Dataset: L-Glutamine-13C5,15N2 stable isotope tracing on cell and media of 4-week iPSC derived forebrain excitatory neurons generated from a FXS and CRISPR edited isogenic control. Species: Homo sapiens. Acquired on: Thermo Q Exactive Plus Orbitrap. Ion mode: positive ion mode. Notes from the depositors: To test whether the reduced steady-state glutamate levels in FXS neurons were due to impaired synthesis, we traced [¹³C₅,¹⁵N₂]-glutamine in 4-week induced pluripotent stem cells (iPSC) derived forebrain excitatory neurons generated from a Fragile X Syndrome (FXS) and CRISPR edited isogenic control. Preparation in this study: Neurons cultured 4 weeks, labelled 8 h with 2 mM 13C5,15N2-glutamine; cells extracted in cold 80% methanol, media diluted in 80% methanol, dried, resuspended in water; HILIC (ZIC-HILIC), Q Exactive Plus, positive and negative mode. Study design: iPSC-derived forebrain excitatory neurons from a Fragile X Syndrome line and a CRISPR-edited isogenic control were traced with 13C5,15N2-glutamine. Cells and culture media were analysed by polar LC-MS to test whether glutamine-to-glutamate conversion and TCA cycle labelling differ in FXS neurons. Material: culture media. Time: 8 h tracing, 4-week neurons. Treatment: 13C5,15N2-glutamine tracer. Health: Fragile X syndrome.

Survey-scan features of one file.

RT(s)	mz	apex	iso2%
830	198.128	3.4e4	-
830	98.080	2.7e4	-
832	222.921	1.2e5	-
832	284.961	3.7e4	-
832	150.066	2.9e4	-
833	185.117	3.9e4	-
833	261.952	3.7e4	-
833	150.055	2.5e4	-
834	197.009	5.1e4	-
834	302.966	4.8e4	-
834	354.036	3.3e4	-
834	220.170	3.3e4	-
834	161.999	3.2e4	-
834	256.264	2.8e4	-
836	239.932	6.7e4	-
836	195.088	4.1e4	-
836	160.116	4.0e4	-
836	200.201	3.5e4	-
836	236.899	3.5e4	-
836	172.146	3.4e4	-
836	110.097	2.6e4	-
837	85.040	3.9e4	-
837	75.058	3.8e4	-
837	75.094	3.1e4	-
839	181.031	5.8e4	-
839	256.984	2.9e4	-
839	260.011	2.6e4	-
840	454.870	4.7e4	-
840	213.149	4.4e4	-
840	297.917	2.7e4	-
842	163.033	5.6e4	-
842	183.113	3.1e4	-
842	171.138	2.9e4	-
842	351.937	2.9e4	-
842	185.129	2.7e4	-
843	145.109	5.8e4	-
843	389.345	4.4e4	-
843	202.918	4.2e4	-
843	141.077	3.5e4	-
843	204.008	3.4e4	-
